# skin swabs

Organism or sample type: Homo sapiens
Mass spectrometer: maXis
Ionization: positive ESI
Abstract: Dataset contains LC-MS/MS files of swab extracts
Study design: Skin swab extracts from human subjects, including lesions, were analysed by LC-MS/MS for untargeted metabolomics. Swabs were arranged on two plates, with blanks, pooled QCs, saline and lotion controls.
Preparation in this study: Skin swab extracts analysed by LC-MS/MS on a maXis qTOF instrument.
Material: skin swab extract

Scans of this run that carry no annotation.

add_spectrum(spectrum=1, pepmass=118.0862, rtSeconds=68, masses=np.array([118.0870, 118.0652, 118.2055]), heights=np.array([10000, 2661, 623]))

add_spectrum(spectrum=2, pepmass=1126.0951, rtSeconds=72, masses=np.array([205.0967, 922.0145, 188.0727, 206.1015, 227.0765, 565.9613, 146.0604, 228.1171, 189.0683, 563.3551, 706.8064, 551.9454, 287.9984, 923.9860, 922.7410, 584.0370, 771.8040, 226.1078, 923.0433, 944.0266, 1046.6122, 700.7461]), heights=np.array([10000, 4851, 3328, 1873, 1006, 876, 727, 717, 707, 707, 608, 568, 548, 548, 518, 508, 508, 498, 498, 488, 488, 448]))

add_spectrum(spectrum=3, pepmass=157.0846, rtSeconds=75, masses=np.array([157.0814, 110.0709, 106.9936]), heights=np.array([10000, 2617, 2349]))

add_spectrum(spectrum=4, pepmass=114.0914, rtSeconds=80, masses=np.array([114.0911, 113.9654]), heights=np.array([10000, 1744]))

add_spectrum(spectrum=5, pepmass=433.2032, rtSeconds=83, masses=np.array([205.0990, 228.1224, 188.0754, 227.0835, 206.0987, 229.1246, 204.0908, 227.1730, 214.0749, 189.0779, 431.2517, 299.1122]), heights=np.array([10000, 8545, 5439, 2147, 1837, 1560, 983, 961, 844, 748, 695, 470]))

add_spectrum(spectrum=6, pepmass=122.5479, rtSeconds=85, masses=np.array([90.5262, 81.5227, 102.0314, 95.0508]), heights=np.array([10000, 3633, 3389, 2277]))

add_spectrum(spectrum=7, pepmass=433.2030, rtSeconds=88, masses=np.array([188.0717, 205.0984, 206.0956, 228.1221, 324.9838, 431.1538, 285.0566, 318.9295, 415.9894, 321.1138, 385.9022, 407.2428]), heights=np.array([10000, 5518, 3494, 3186, 2000, 1780, 1670, 1582, 1472, 1450, 1296, 879]))

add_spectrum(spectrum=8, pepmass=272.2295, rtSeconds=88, masses=np.array([227.1744, 237.1435, 129.1054, 232.9248, 249.0058, 226.0189, 255.2254, 228.1777, 230.1167, 198.1510, 218.1024]), heights=np.array([10000, 1494, 1428, 1248, 1199, 1100, 1068, 936, 936, 821, 542]))

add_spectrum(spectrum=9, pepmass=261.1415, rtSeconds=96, masses=np.array([261.1404, 132.1020, 198.1147, 130.0497, 133.1108, 167.0791, 159.0915, 144.0797, 84.0463, 170.1121, 179.0900]), heights=np.array([10000, 4282, 2162, 1826, 1281, 808, 734, 724, 598, 399, 189]))

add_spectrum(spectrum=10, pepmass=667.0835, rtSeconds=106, masses=np.array([622.0292, 623.0311, 351.9617, 297.9699, 449.0412, 406.1127, 269.9014, 367.1287, 621.6467, 292.9266, 349.1534, 431.9960, 558.0258, 503.8642, 266.0094, 289.9395, 227.9240, 396.9387, 465.1500, 269.9377]), heights=np.array([10000, 1103, 1057, 735, 666, 659, 567, 567, 559, 551, 551, 551, 551, 513, 505, 505, 459, 444, 444, 436]))

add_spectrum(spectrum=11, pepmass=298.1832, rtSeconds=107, masses=np.array([253.1286, 254.1340, 177.1435, 257.2499, 133.0800, 282.8736, 257.3149, 157.1347, 219.1264, 251.1422, 253.0933, 280.1518, 283.1411, 283.1740, 125.1572, 269.1605, 175.0911, 210.2183, 187.1906]), heights=np.array([10000, 7853, 5162, 4612, 4201, 3927, 3516, 3380, 3244, 3151, 2695, 2420, 2376, 2147, 1279, 1279, 1233, 822, 639]))

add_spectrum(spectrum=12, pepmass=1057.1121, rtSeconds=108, masses=np.array([136.1133, 119.0849, 137.1186, 91.0610, 943.9905, 921.9860, 136.1427, 647.8134, 137.1516, 893.8016, 833.8397, 922.9851, 1019.2473]), heights=np.array([10000, 2262, 1581, 1092, 943, 812, 734, 734, 498, 463, 454, 454, 428]))

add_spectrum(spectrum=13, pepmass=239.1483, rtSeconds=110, masses=np.array([95.0861, 223.1183, 97.1024, 89.0602, 151.0993, 151.1472, 177.1080, 180.9064, 221.1403, 195.1010]), heights=np.array([10000, 8918, 8428, 7250, 6760, 6569, 6174, 5293, 4605, 3235]))

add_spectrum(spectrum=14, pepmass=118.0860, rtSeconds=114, masses=np.array([118.0872, 91.0527]), heights=np.array([10000, 1544]))

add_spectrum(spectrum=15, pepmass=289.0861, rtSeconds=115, masses=np.array([227.1341, 133.0972, 159.0860, 140.9910, 150.1285, 287.1602, 157.9684, 207.0939, 176.1311, 228.1180, 230.1348, 237.1733, 237.2417, 236.8125]), heights=np.array([10000, 7414, 5832, 5749, 5332, 4831, 4499, 4499, 4334, 4334, 3082, 2916, 2250, 1166]))

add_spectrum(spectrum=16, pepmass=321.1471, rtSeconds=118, masses=np.array([321.1509, 303.1420, 150.1250, 319.1403, 180.0715, 261.1289, 304.1457, 245.0300, 219.1530, 268.9865, 290.0070, 279.1566, 86.0905, 300.1740, 214.1970]), heights=np.array([10000, 4363, 2255, 1964, 1836, 1659, 1610, 1353, 1321, 1240, 1176, 1063, 982, 805, 789]))

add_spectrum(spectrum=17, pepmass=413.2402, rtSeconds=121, masses=np.array([150.1281, 119.0900, 162.0410, 394.2417, 156.0856, 227.0997, 236.1228, 282.1079, 377.1151, 127.0477, 120.0909, 308.2018, 398.1991, 173.7994, 127.0758]), heights=np.array([10000, 3301, 2318, 2122, 1788, 1729, 1434, 1434, 1434, 1376, 1159, 982, 825, 786, 688]))

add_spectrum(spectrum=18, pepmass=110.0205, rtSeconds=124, masses=np.array([98.5138, 89.5060, 98.0183, 98.6138, 87.6719]), heights=np.array([10000, 5054, 2026, 605, 474]))

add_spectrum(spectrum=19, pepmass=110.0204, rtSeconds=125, masses=np.array([98.5121, 99.0145, 78.5008, 89.5064, 110.0198, 99.7029, 87.1524, 87.2667]), heights=np.array([10000, 4436, 3420, 2620, 2512, 829, 695, 641]))

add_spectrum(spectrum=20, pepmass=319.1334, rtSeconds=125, masses=np.array([319.1349, 303.1532, 261.1296, 317.1174, 99.0809, 303.2668, 130.1606, 242.1059, 257.0956, 215.0777, 301.1304, 259.2444, 188.0742, 262.1275, 280.0053, 317.0894, 75.9667, 214.8080, 315.3209]), heights=np.array([10000, 2666, 1718, 1263, 1113, 989, 975, 961, 948, 906, 879, 783, 769, 756, 673, 673, 247, 247, 220]))

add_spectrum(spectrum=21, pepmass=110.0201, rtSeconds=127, masses=np.array([110.0192, 98.5125, 89.5091, 90.8193, 102.8975, 95.3526]), heights=np.array([10000, 9023, 8164, 938, 898, 859]))

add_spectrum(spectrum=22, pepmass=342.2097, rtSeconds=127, masses=np.array([297.1545, 234.1384, 197.1282, 252.1651, 103.0297, 248.0779, 133.0855, 209.1397, 179.1117, 279.1367, 282.8944, 171.1002, 163.0992, 295.0881, 172.9562, 271.1819, 120.0620, 159.0912, 228.1154, 177.1116, 325.0565, 251.1539]), heights=np.array([10000, 2234, 1951, 1862, 1772, 1685, 1614, 1614, 1578, 1508, 1454, 1329, 1312, 1312, 1294, 1294, 1241, 1205, 1170, 1082, 1064, 1011]))

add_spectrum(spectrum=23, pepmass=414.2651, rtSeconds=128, masses=np.array([414.2705, 281.0996, 220.1589, 222.1592, 264.1813, 407.1633, 265.1576, 132.1019, 156.9792, 278.0394, 253.9919, 221.1579, 377.7453, 269.1097, 171.0985, 357.2234, 226.1048, 212.0343, 308.1967, 276.1475, 356.1552, 389.2121]), heights=np.array([10000, 1495, 1421, 1072, 762, 659, 602, 596, 590, 487, 453, 447, 418, 373, 367, 367, 309, 298, 287, 275, 264, 241]))

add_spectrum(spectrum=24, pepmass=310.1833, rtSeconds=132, masses=np.array([310.1871, 161.0923, 282.2007, 89.0621, 103.0398, 156.0786, 121.0879, 231.0761, 265.1723, 265.1296, 206.0210, 143.0675, 308.1527, 282.0267, 191.0874, 239.1379, 292.3286]), heights=np.array([10000, 3953, 3442, 2302, 2302, 2117, 2094, 1953, 1768, 1605, 1558, 1534, 1465, 1326, 1163, 861, 419]))

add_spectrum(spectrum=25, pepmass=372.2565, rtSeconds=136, masses=np.array([372.2592, 327.2030, 328.2007, 133.0867, 354.2130, 103.0430, 177.1123, 355.1740, 264.0717, 241.1450, 232.0985, 283.1772, 131.0713, 144.0689, 329.2160, 217.0815, 309.2205, 239.1550, 337.1347, 183.1160]), heights=np.array([10000, 7100, 1735, 1565, 936, 731, 603, 411, 404, 401, 387, 383, 380, 312, 298, 294, 294, 291, 291, 287]))

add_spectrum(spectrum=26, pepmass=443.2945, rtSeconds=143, masses=np.array([398.2375, 160.0966, 399.2440, 204.1230, 370.2461, 248.1486, 380.2263, 336.2052, 441.2407, 353.2023, 87.0450, 177.1067, 292.1757, 141.1068, 326.1457, 248.1750, 371.2410]), heights=np.array([10000, 2474, 1478, 1139, 1104, 1030, 965, 809, 578, 474, 470, 470, 448, 443, 443, 409, 409]))

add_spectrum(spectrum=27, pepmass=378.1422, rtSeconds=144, masses=np.array([376.1824, 319.1298, 261.1646, 167.0803, 265.1144, 362.2383, 255.9785, 297.0503, 362.2109, 317.1087, 302.9699, 319.9070]), heights=np.array([10000, 6997, 4115, 2964, 2674, 2387, 2304, 2263, 2181, 1687, 741, 617]))

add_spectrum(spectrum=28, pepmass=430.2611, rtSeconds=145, masses=np.array([430.2646, 385.2073, 412.2564, 394.2442, 218.1378, 130.0527, 428.2425, 133.0862, 306.1891, 350.2180, 189.0950, 371.7006, 414.2574, 218.1133, 307.1906, 357.2094, 371.2346, 157.0911, 163.0951, 185.1616, 334.1811, 370.2408]), heights=np.array([10000, 9097, 7588, 7393, 7134, 4526, 3557, 3406, 3188, 3040, 2413, 2306, 2284, 2241, 2198, 2134, 2091, 1982, 1897, 1897, 1832, 1788]))

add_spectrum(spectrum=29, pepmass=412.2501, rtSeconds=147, masses=np.array([262.1683, 218.1426, 174.1125, 412.2498, 306.1842, 350.2114, 263.1681, 405.1914, 398.2400, 219.1455, 410.1868, 345.8018, 368.2181, 135.1144, 269.0779, 115.0723, 395.2358, 163.0540, 295.1991, 369.1864, 114.0910, 407.0286]), heights=np.array([10000, 7261, 6294, 4688, 3225, 2258, 2118, 1838, 1823, 1760, 1652, 1573, 1479, 1449, 1401, 1355, 1277, 1230, 1199, 1184, 1137, 1137]))

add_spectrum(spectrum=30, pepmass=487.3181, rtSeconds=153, masses=np.array([472.2801, 442.2693, 470.2555, 248.1636, 485.5008, 321.1021, 443.2211, 283.1443, 442.2156, 479.6565, 471.1921, 485.5871, 443.2695, 224.1782, 234.1421, 314.0336, 392.0958, 290.1518, 316.1223, 449.2220, 281.1787, 360.1606]), heights=np.array([10000, 9277, 5933, 4590, 4229, 3936, 3706, 3672, 3574, 3574, 3279, 3213, 3181, 3049, 2983, 2886, 2852, 2820, 2754, 2754, 2622, 2622]))
